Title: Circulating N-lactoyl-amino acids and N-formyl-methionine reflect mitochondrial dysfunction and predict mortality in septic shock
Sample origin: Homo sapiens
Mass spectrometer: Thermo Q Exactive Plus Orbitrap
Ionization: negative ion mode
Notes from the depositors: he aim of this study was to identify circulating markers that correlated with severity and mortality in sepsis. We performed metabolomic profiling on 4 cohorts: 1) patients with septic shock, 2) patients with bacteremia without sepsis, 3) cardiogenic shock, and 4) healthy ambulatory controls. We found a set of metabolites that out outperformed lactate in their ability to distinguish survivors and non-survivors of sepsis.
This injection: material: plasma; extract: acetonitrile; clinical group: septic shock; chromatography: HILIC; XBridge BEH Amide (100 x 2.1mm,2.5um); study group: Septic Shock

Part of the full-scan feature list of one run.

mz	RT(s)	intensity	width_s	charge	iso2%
284.223	93	4.2e5	5	-	-
149.048	93	3.5e5	5	-	-
195.033	93	3.2e5	7	-	-
328.188	93	3.1e5	5	-	-
225.008	93	2.2e5	6	-	-
171.012	93	2.1e5	6	-	-
90.958	93	1.3e5	9	-	-
830.593	93	8.8e4	5	-	-
310.006	93	8.6e4	5	-	-
480.161	94	1.0e6	5	1	-
742.540	94	8.0e5	5	-	-
714.509	94	7.3e5	5	-	-
155.108	94	5.8e5	6	-	-
801.576	94	5.1e5	10	1	-
445.190	94	5.1e5	9	1	-
246.577	94	5.0e5	7	-	-
266.009	94	5.0e5	6	-	-
425.255	94	4.2e5	6	-	-
716.524	94	4.0e5	6	-	-
132.868	94	2.7e5	15	-	-
429.301	94	2.5e5	6	-	-
451.201	94	2.0e5	6	-	-
135.056	94	1.9e5	19	-	-
177.129	94	1.8e5	12	-	-
134.025	94	1.1e5	5	-	-
372.178	95	9.3e5	3	-	-
271.069	95	8.5e5	5	-	-
313.239	95	6.4e5	5	-	-
221.039	95	5.9e5	5	-	-
194.046	95	5.8e5	5	-	-
84.009	95	5.6e5	7	-	-
283.025	95	5.4e5	3	-	-
108.022	95	4.0e5	3	-	-
315.254	95	3.6e5	5	-	-
199.098	95	2.9e5	6	-	-
191.108	95	2.6e5	10	-	-
121.102	95	2.4e5	6	-	-
120.046	95	2.2e5	5	-	-
336.158	95	2.0e5	8	-	-
537.416	95	1.9e5	5	-	-
827.594	95	1.7e5	10	-	-
455.248	95	1.4e5	5	-	-
265.075	95	8.7e4	8	-	-
113.012	97	1.1e6	3	-	-
185.097	97	8.3e5	3	-	-
139.034	97	8.0e5	3	-	-
183.103	97	7.8e5	5	-	-
311.223	97	7.0e5	5	-	-
253.145	97	6.9e5	5	-	-
443.175	97	6.6e5	5	-	-
109.041	97	6.5e5	6	-	-
169.049	97	6.4e5	3	-	-
169.066	97	6.3e5	3	-	-
150.031	97	6.0e5	3	-	-
221.082	97	5.6e5	7	-	-
374.193	97	5.5e5	5	-	-
81.022	97	5.4e5	3	-	-
189.052	97	5.3e5	8	-	-
759.566	97	5.1e5	5	1	-
124.991	97	5.0e5	6	-	-
201.150	97	5.0e5	5	-	-
431.211	97	4.9e5	5	-	-
255.088	97	4.9e5	10	-	-
761.581	97	4.5e5	6	1	-
139.051	97	4.5e5	3	-	-
202.051	97	4.4e5	3	-	-
468.308	97	4.2e5	3	-	-
423.170	97	4.0e5	3	-	-
169.039	97	3.9e5	5	-	-
82.954	97	3.9e5	5	-	-
131.046	97	3.6e5	3	-	-
173.118	97	3.6e5	7	-	-
149.024	97	3.5e5	5	-	-
230.055	97	3.3e5	5	-	-
861.549	97	3.1e5	6	-	-
303.054	97	2.9e5	3	-	-
356.183	97	2.8e5	5	-	-
689.252	97	2.8e5	3	-	-
122.036	97	2.5e5	3	-	-
790.564	97	2.3e5	8	-	-
137.036	97	2.3e5	5	-	-
857.518	97	2.3e5	3	-	-
108.033	97	2.2e5	3	-	-
134.061	97	2.1e5	5	-	-
233.067	97	1.8e5	3	-	-
127.051	97	1.8e5	3	-	-
140.010	97	1.7e5	3	-	-
413.182	97	1.7e5	5	-	-
173.061	97	1.7e5	5	-	-
673.257	97	1.7e5	3	-	-
787.597	97	1.5e5	3	-	-
84.951	97	1.4e5	7	-	-
111.020	97	1.4e5	12	-	-
103.004	97	1.3e5	7	-	-
389.145	98	3.7e5	5	-	-
85.030	98	2.1e5	12	-	-
314.097	98	1.9e5	6	-	-
165.056	98	1.9e5	9	-	-
439.374	98	1.6e5	3	-	-
189.056	98	1.4e5	3	-	-
433.117	98	1.4e5	6	-	-
134.865	98	1.3e5	17	-	-
154.051	98	1.3e5	6	-	-
138.056	98	1.2e5	11	-	-
237.077	98	7.5e4	9	-	-
90.010	98	6.8e4	8	-	-
423.239	99	8.2e5	7	-	-
247.083	99	5.0e5	9	-	-
283.109	99	4.5e5	14	1	-
300.120	99	3.9e5	6	-	-
211.059	99	2.6e5	12	-	-
263.129	99	2.5e5	6	-	-
346.162	99	1.7e5	5	-	-
406.224	99	1.4e5	3	-	-
299.103	99	1.1e5	13	-	-
178.051	99	8.5e4	16	-	-
602.347	100	8.6e5	6	1	-
85.005	100	6.8e5	29	-	-
141.092	100	6.4e5	16	-	-
582.378	100	4.1e5	5	1	-
626.346	100	2.5e5	6	-	-
250.045	100	8.8e4	6	-	-
214.833	100	7.4e4	6	-	-
212.835	100	7.4e4	7	-	-
105.038	100	6.1e4	6	-	-
254.623	101	8.2e5	5	2	-
526.295	101	5.1e5	5	-	-
537.331	101	4.7e5	4	1	-
449.255	101	4.2e5	4	1	-
561.331	101	3.7e5	4	-	-
563.347	101	3.4e5	5	-	-
125.900	101	2.7e5	11	-	-
344.052	101	2.4e5	4	-	-
583.337	101	1.3e5	5	-	-
426.214	101	1.3e5	8	-	-
146.966	102	1.0e6	7	-	-
328.162	102	6.0e5	6	2	-
480.310	102	2.7e5	5	-	-
552.331	102	1.7e5	4	-	-
557.321	102	1.6e5	5	-	-
581.321	102	1.3e5	5	-	-
288.114	102	1.2e5	5	-	-
819.552	102	1.1e5	8	-	-
161.914	102	1.1e5	8	-	-
512.269	102	1.0e5	5	-	-
129.045	102	4.3e4	7	-	-
476.278	104	7.9e5	6	1	-
821.567	104	1.7e5	9	1	-
223.798	104	1.6e5	8	-	-
262.070	104	1.4e5	11	-	-
394.056	104	1.0e5	8	-	-
225.796	104	8.6e4	6	-	-
103.957	104	7.2e4	9	-	-
150.921	104	6.2e4	5	-	-
452.278	105	1.8e5	7	-	-
164.018	105	1.8e5	20	-	-
221.800	105	1.3e5	8	-	-
117.019	105	8.4e4	11	-	-
92.026	105	6.3e4	14	-	-
540.220	106	3.9e5	9	1	-
214.033	106	6.1e4	8	-	-
482.204	106	5.8e4	5	-	-
191.056	106	5.1e4	8	-	-
233.154	106	3.7e4	9	-	-
177.122	107	1.1e5	5	-	-
111.009	107	7.7e4	20	-	-
104.041	107	7.0e4	7	-	-
574.887	107	6.0e4	6	-	-
825.064	107	5.7e4	7	-	-
869.676	107	4.0e4	8	-	-
210.088	107	4.0e4	9	-	-
179.057	108	7.1e5	15	1	-
117.030	108	6.0e5	13	-	-
438.138	108	4.8e5	8	1	-
352.942	108	2.9e5	5	-	-
134.895	108	2.5e5	26	-	-
205.033	108	1.5e5	7	-	-
169.018	108	1.2e5	7	-	-
206.043	108	1.1e5	9	-	-
129.006	108	1.1e5	6	-	-
129.031	108	1.1e5	12	-	-
136.892	108	1.1e5	17	-	-
617.190	108	6.8e4	7	-	-
171.020	108	5.0e4	7	-	-
483.223	109	2.0e5	9	-	-
85.030	109	1.9e5	12	-	-
498.289	109	1.4e5	6	-	-
353.092	109	1.4e5	6	-	-
80.965	109	7.8e4	15	-	-
172.991	109	6.9e4	13	-	-
177.041	109	6.7e4	15	-	-
289.121	109	6.7e4	13	-	-
427.270	111	3.4e5	8	1	-
113.024	111	2.9e5	7	-	-
127.076	111	2.0e5	20	-	-
71.014	111	1.8e5	12	-	-
353.236	111	1.6e5	9	-	-
208.043	111	1.4e5	17	-	-
243.992	111	9.8e4	16	-	-
162.020	111	7.0e4	14	-	-
